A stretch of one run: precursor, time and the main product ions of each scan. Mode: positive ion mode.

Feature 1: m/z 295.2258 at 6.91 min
(77.037 14)  (95.098 6)  (121.104 9)  (123.040 6)  (147.116 9)  (151.114 10)  (156.087 5)  (161.134 5)  (167.020 7)  (177.120 8)
(191.070 13)  (239.131 10)  (240.131 10)  (249.225 6)  (253.921 7)  (257.141 34)  (263.921 6)  (269.808 5)  (275.151 100)  (276.125 7)
(276.153 21)  (287.165 6)  (293.161 43)

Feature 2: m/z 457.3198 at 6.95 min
(239.131 14)  (257.142 24)  (275.152 100)  (276.156 11)  (277.186 6)  (293.163 42)  (294.166 5)  (311.174 5)

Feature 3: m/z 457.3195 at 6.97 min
(239.131 13)  (257.143 23)  (275.152 100)  (276.156 13)  (277.185 6)  (293.163 45)  (294.166 6)  (311.174 5)

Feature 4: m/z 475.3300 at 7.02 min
(239.131 13)  (257.143 21)  (275.152 100)  (276.154 14)  (293.164 50)  (294.165 4)  (311.172 5)

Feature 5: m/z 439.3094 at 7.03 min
(239.133 10)  (257.142 23)  (275.152 100)  (276.154 10)  (293.163 44)  (294.168 6)  (311.174 6)

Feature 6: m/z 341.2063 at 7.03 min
(95.096 5)  (116.976 12)  (117.070 5)  (124.974 5)  (129.000 5)  (134.994 5)  (135.116 5)  (142.998 7)  (143.995 5)  (148.959 12)
(174.987 16)  (176.990 7)  (177.008 7)  (185.009 6)  (189.003 9)  (198.999 7)  (239.135 11)  (240.135 6)  (257.140 29)  (258.144 6)
(275.152 100)  (276.157 10)  (279.141 7)  (293.162 46)  (298.168 5)  (311.170 6)  (339.187 8)  (341.203 37)

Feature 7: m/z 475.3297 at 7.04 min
(239.130 16)  (257.142 23)  (275.152 100)  (276.156 15)  (293.162 45)  (294.166 7)  (311.174 5)  (457.318 7)

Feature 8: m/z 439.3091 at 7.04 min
(239.131 20)  (257.142 23)  (275.152 100)  (276.156 11)  (293.164 47)  (311.172 7)

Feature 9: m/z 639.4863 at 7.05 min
(239.132 8)  (257.142 18)  (275.152 100)  (276.156 14)  (277.185 5)  (293.163 46)  (294.167 8)  (311.176 9)  (341.209 14)  (439.308 4)
(457.319 5)

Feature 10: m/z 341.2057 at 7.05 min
(116.972 11)  (127.983 10)  (140.991 6)  (142.999 8)  (152.977 5)  (154.997 5)  (161.010 6)  (167.040 6)  (170.996 12)  (173.016 7)
(174.988 15)  (176.991 8)  (189.010 6)  (191.017 9)  (229.162 7)  (239.095 5)  (239.133 12)  (241.113 5)  (257.143 28)  (258.141 5)
(275.153 100)  (276.157 12)  (279.167 5)  (290.148 6)  (293.164 42)  (311.163 6)  (339.217 7)  (341.205 91)

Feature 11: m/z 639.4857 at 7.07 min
(239.132 10)  (257.142 15)  (275.152 100)  (276.155 9)  (293.163 50)  (294.165 7)  (341.204 24)  (457.321 5)

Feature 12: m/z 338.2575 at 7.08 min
(116.974 10)  (148.958 14)  (167.038 9)  (174.991 15)  (177.000 9)  (183.184 9)  (192.996 10)  (203.048 9)  (235.059 12)  (239.132 13)
(240.134 9)  (251.068 17)  (253.087 12)  (255.101 9)  (257.141 28)  (267.094 9)  (269.081 23)  (271.099 54)  (272.097 10)  (275.153 100)
(276.155 17)  (289.109 13)  (291.126 64)  (292.128 11)  (293.168 26)  (303.185 9)  (309.135 31)  (310.143 9)

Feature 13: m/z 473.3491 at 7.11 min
(112.028 66)  (121.032 11)  (131.001 13)  (149.012 17)  (167.022 24)  (217.127 44)  (223.048 100)  (224.053 8)  (267.162 8)  (285.176 11)
(286.176 4)  (303.184 57)  (304.188 9)  (321.192 11)  (322.225 29)  (322.726 8)  (359.210 41)  (377.219 26)

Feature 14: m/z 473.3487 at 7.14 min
(95.086 6)  (112.027 62)  (121.033 5)  (131.001 12)  (149.012 20)  (167.024 23)  (185.034 5)  (211.208 6)  (217.126 40)  (223.048 100)
(224.052 8)  (267.163 9)  (285.174 15)  (303.184 56)  (304.188 9)  (321.196 11)  (322.226 23)  (322.729 7)  (359.210 34)  (360.213 10)
(377.220 28)

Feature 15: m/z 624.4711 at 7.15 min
(112.027 26)  (121.033 5)  (217.127 69)  (223.048 19)  (303.185 5)  (322.226 70)  (322.728 24)  (323.228 7)  (325.234 100)  (326.237 8)
(359.210 10)  (377.221 8)  (622.029 11)

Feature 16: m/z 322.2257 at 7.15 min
(95.089 5)  (112.028 14)  (131.000 34)  (134.997 4)  (149.011 37)  (167.024 38)  (168.025 4)  (185.031 7)  (212.209 4)  (223.049 56)
(229.213 7)  (267.163 19)  (285.173 28)  (285.239 11)  (303.184 100)  (304.186 14)

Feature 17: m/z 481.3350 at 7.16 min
(95.084 10)  (109.104 10)  (164.985 35)  (191.001 14)  (208.992 9)  (211.206 17)  (212.217 7)  (221.011 19)  (239.020 39)  (241.020 22)
(243.020 7)  (283.128 5)  (285.241 17)  (286.245 8)  (301.145 9)  (310.308 8)  (319.158 16)  (320.159 8)  (337.164 18)  (340.163 8)
(341.305 32)  (342.301 16)  (373.195 9)  (375.182 100)  (376.179 28)  (377.185 18)  (429.216 6)  (431.211 5)

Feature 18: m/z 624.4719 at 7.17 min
(112.028 19)  (217.127 49)  (223.048 17)  (303.184 5)  (322.226 46)  (322.727 17)  (323.228 4)  (325.234 100)  (326.237 6)  (359.209 9)
(377.220 7)  (622.029 20)

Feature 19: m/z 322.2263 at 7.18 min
(103.021 4)  (105.071 8)  (109.102 15)  (112.029 22)  (112.989 6)  (131.002 24)  (134.994 4)  (149.011 34)  (153.006 5)  (167.022 55)
(185.030 5)  (223.049 45)  (224.049 5)  (229.218 14)  (267.166 25)  (268.169 7)  (285.173 30)  (285.238 10)  (286.241 5)  (299.128 6)
(301.163 6)  (303.184 100)  (304.191 16)  (305.191 5)  (313.020 4)

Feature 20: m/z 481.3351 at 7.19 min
(146.971 15)  (164.986 44)  (167.023 11)  (208.995 9)  (211.209 19)  (221.008 15)  (223.050 12)  (239.021 53)  (240.026 9)  (241.024 31)
(267.266 8)  (283.140 10)  (285.242 34)  (286.247 10)  (301.150 11)  (303.193 10)  (319.160 21)  (320.157 12)  (337.168 23)  (341.304 45)
(342.307 27)  (357.171 8)  (373.183 8)  (375.184 100)  (376.188 27)  (377.179 14)  (379.179 11)  (449.221 13)

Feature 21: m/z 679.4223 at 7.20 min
(267.163 7)  (285.172 24)  (303.184 100)  (304.188 14)  (321.194 17)  (325.237 6)  (341.202 14)  (359.211 39)  (360.213 7)  (375.249 27)
(376.252 7)  (377.174 6)  (377.223 14)  (378.222 4)  (395.189 5)  (551.400 9)  (569.406 15)  (570.409 5)  (587.422 8)

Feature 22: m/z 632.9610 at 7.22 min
(95.084 6)  (164.983 12)  (211.205 54)  (212.207 8)  (221.009 8)  (239.020 14)  (241.021 12)  (283.136 11)  (285.241 82)  (286.245 18)
(301.148 8)  (319.156 23)  (325.234 24)  (326.238 37)  (327.241 22)  (328.242 9)  (337.165 14)  (357.172 13)  (358.176 6)  (375.182 100)
(376.184 18)  (377.184 19)  (431.208 20)  (433.209 11)  (449.219 18)  (450.223 7)  (451.217 12)  (585.379 6)

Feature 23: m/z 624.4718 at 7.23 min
(112.028 5)  (217.127 34)  (223.048 10)  (226.131 7)  (303.184 6)  (322.226 71)  (322.728 26)  (323.229 7)  (325.234 100)  (326.237 8)
(359.210 10)  (377.221 8)  (622.028 8)

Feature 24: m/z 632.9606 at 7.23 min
(164.984 10)  (211.205 44)  (212.209 9)  (221.011 9)  (239.020 12)  (241.021 14)  (283.136 10)  (285.242 75)  (286.245 15)  (301.148 7)
(319.157 23)  (320.159 7)  (325.234 20)  (326.238 43)  (327.242 28)  (328.241 8)  (337.169 17)  (357.174 18)  (359.172 8)  (373.187 10)
(375.182 100)  (376.187 18)  (377.182 25)  (379.174 7)  (431.210 19)  (433.209 10)  (449.221 16)  (451.219 12)

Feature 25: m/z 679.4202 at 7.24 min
(267.163 13)  (285.172 26)  (303.183 100)  (304.185 13)  (321.195 17)  (322.202 4)  (341.199 14)  (359.210 36)  (360.211 10)  (375.251 65)
(376.253 16)  (377.174 5)  (377.215 9)  (395.187 9)  (433.246 5)  (551.402 8)  (569.408 21)  (570.412 6)  (587.415 6)

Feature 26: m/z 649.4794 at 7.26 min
(112.029 5)  (131.001 8)  (149.010 5)  (167.020 11)  (196.109 38)  (205.117 9)  (217.129 22)  (223.048 7)  (226.129 8)  (242.130 8)
(261.220 6)  (285.173 5)  (285.243 6)  (303.184 14)  (307.191 6)  (317.178 9)  (322.227 22)  (322.727 12)  (335.192 12)  (341.199 4)
(345.228 5)  (347.233 100)  (347.735 25)  (348.235 11)  (349.234 5)  (359.209 9)  (377.219 9)

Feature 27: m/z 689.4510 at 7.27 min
(267.158 13)  (285.172 18)  (285.245 4)  (303.184 100)  (304.188 18)  (321.193 25)  (322.199 4)  (341.202 12)  (359.210 39)  (360.214 6)
(387.205 62)  (388.208 9)  (405.213 27)  (569.411 8)  (570.405 4)

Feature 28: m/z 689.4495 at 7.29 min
(167.023 5)  (267.163 10)  (285.173 24)  (303.183 100)  (304.186 7)  (305.188 5)  (321.192 16)  (341.202 10)  (359.210 29)  (387.204 70)
(388.209 10)  (405.214 27)  (569.410 7)

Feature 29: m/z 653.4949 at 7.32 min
(194.115 5)  (325.234 100)  (326.238 13)  (335.240 4)  (335.738 4)  (349.234 4)  (351.250 84)  (352.255 16)

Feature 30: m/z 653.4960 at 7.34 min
(217.125 5)  (325.235 100)  (326.239 16)  (351.250 69)  (352.252 12)

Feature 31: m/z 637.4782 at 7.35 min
(95.086 7)  (112.028 15)  (131.000 8)  (149.014 6)  (217.126 86)  (223.048 42)  (224.134 6)  (226.132 19)  (230.132 11)  (285.243 21)
(303.185 26)  (311.194 12)  (322.226 100)  (322.725 27)  (323.234 8)  (325.243 7)  (329.201 17)  (335.234 92)  (335.733 39)  (336.193 6)
(337.109 14)  (337.237 7)  (353.198 8)  (355.215 14)  (359.211 31)  (373.221 15)  (377.223 21)  (378.227 8)

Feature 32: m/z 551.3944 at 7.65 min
(95.087 5)  (109.106 5)  (121.102 6)  (131.001 11)  (149.012 19)  (150.011 4)  (167.020 17)  (175.148 5)  (197.119 47)  (198.123 5)
(206.126 20)  (223.048 7)  (243.143 19)  (263.239 13)  (319.196 36)  (320.204 11)  (337.204 100)  (337.271 12)  (338.209 26)  (355.214 24)
(374.258 62)  (374.757 24)  (393.229 13)

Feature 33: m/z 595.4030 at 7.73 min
(317.179 75)  (318.180 11)  (335.189 100)  (336.193 16)

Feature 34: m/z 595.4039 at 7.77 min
(317.180 69)  (318.183 14)  (335.189 100)  (336.195 19)  (353.202 4)

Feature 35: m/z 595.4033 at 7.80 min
(317.180 71)  (318.184 14)  (335.190 100)  (336.193 18)

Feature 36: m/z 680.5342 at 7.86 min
(112.028 6)  (223.049 4)  (231.142 21)  (350.257 27)  (350.759 11)  (353.266 100)  (354.270 8)

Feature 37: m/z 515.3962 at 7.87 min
(112.027 54)  (121.032 7)  (131.002 11)  (149.012 16)  (167.021 27)  (223.050 100)  (224.051 12)  (231.141 47)  (232.152 5)  (295.192 11)
(313.204 17)  (313.270 4)  (331.217 59)  (332.217 6)  (349.226 7)  (350.259 23)  (350.756 13)  (351.257 6)  (369.231 5)  (387.244 18)
(405.249 17)  (406.248 6)

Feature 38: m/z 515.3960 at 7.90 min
(112.029 39)  (131.001 18)  (149.013 12)  (167.021 23)  (223.049 100)  (227.046 5)  (231.141 51)  (295.190 10)  (313.205 22)  (313.269 6)
(314.205 6)  (331.218 64)  (349.229 6)  (350.259 17)  (350.753 4)  (351.258 5)  (387.240 23)  (388.238 4)  (405.250 20)

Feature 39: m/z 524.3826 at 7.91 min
(95.084 11)  (121.013 12)  (163.985 13)  (164.986 15)  (166.985 12)  (173.026 10)  (191.018 13)  (208.994 34)  (221.014 12)  (239.023 13)
(239.235 15)  (241.019 90)  (243.016 21)  (311.167 10)  (313.274 41)  (346.197 11)  (347.182 20)  (349.198 12)  (387.204 11)  (402.217 17)
(403.216 73)  (404.216 15)  (405.212 100)  (406.217 21)  (407.216 21)  (423.226 14)  (477.242 13)  (479.248 16)

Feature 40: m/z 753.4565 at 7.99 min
(164.987 6)  (181.953 12)  (182.949 35)  (183.947 8)  (184.074 7)  (184.951 100)  (185.956 9)  (186.947 75)  (200.963 12)  (202.961 45)
(204.959 26)  (313.274 43)  (314.275 7)  (353.265 12)  (387.202 9)  (405.215 22)  (407.212 6)  (421.182 17)  (422.185 6)  (423.179 18)
(424.183 8)  (425.179 14)  (426.316 14)  (441.194 13)  (443.185 7)  (604.542 6)  (699.469 7)  (717.492 7)

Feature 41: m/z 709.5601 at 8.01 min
(353.266 100)  (354.271 22)  (363.265 4)  (379.282 91)  (380.287 17)

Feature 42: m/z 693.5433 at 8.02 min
(112.027 8)  (149.012 5)  (167.023 8)  (223.050 22)  (231.142 63)  (239.235 4)  (240.148 9)  (244.152 9)  (313.278 15)  (331.216 13)
(339.219 7)  (350.258 64)  (350.758 17)  (351.261 7)  (353.263 11)  (359.258 5)  (361.166 16)  (363.266 100)  (363.768 31)  (364.271 10)
(365.108 4)  (365.265 22)  (387.245 15)  (388.247 4)  (405.249 10)  (406.225 5)  (407.214 5)  (691.523 8)

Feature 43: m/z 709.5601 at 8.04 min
(353.267 100)  (354.270 19)  (379.282 90)  (380.285 17)

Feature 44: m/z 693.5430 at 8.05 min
(210.990 7)  (223.049 19)  (225.008 7)  (231.143 82)  (239.237 16)  (240.146 18)  (243.021 7)  (313.274 23)  (314.280 7)  (331.215 12)
(350.259 89)  (350.757 20)  (351.259 9)  (359.267 8)  (363.267 100)  (363.768 35)  (364.269 10)  (365.108 16)  (365.270 16)  (387.250 8)
(405.216 13)  (405.253 12)  (407.208 19)  (461.246 10)  (463.235 8)  (479.249 8)  (481.245 14)  (691.540 8)

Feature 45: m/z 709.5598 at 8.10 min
(353.266 48)  (354.270 10)  (379.282 100)  (380.285 22)

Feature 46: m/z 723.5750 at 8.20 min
(367.282 23)  (368.285 4)  (379.282 100)  (380.286 18)

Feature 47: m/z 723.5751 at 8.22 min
(367.282 30)  (368.289 6)  (379.283 100)  (380.286 23)

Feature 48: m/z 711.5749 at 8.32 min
(351.225 6)  (353.266 13)  (365.108 4)  (367.282 100)  (368.285 20)  (369.289 6)  (379.284 34)  (380.285 7)

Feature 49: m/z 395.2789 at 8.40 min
(116.982 16)  (134.994 14)  (143.000 13)  (148.963 16)  (149.013 19)  (156.980 17)  (157.015 16)  (158.996 13)  (161.008 12)  (167.038 12)
(170.994 37)  (172.990 12)  (173.010 35)  (174.989 100)  (175.990 11)  (176.984 21)  (177.006 24)  (181.047 12)  (185.012 30)  (187.023 14)
(189.006 77)  (191.023 15)  (199.027 13)  (203.021 15)  (213.043 14)  (313.169 13)  (367.199 23)  (395.279 14)

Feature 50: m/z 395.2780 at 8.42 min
(116.981 15)  (143.001 31)  (148.963 42)  (149.013 17)  (153.022 12)  (156.982 23)  (158.975 14)  (158.996 25)  (163.024 15)  (167.035 19)
(170.995 24)  (172.992 13)  (173.011 36)  (174.991 100)  (176.988 31)  (177.004 53)  (181.052 27)  (183.049 13)  (185.014 32)  (189.007 94)
(191.000 40)  (191.020 15)  (195.067 14)  (199.030 20)  (213.042 20)  (331.185 12)  (349.190 13)  (367.205 20)

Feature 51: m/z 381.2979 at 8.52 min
(131.000 23)  (132.995 21)  (140.988 19)  (142.997 24)  (149.009 32)  (153.023 23)  (155.017 20)  (156.978 22)  (161.007 29)  (167.037 46)
(169.016 17)  (170.993 34)  (171.030 18)  (172.996 18)  (174.990 75)  (176.986 18)  (181.052 16)  (185.011 80)  (187.006 39)  (189.005 83)
(191.003 30)  (199.027 32)  (201.020 17)  (203.019 37)  (205.017 19)  (213.046 20)  (217.034 18)  (381.299 100)

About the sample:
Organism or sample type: Homo sapiens
Acquired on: maXis
Sample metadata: material: breast milk; clinical group: healthy; method: positive ESI, C18 RP-UPLC, maXis Impact, 10 uL injection; extract: methanol-water (4:1)
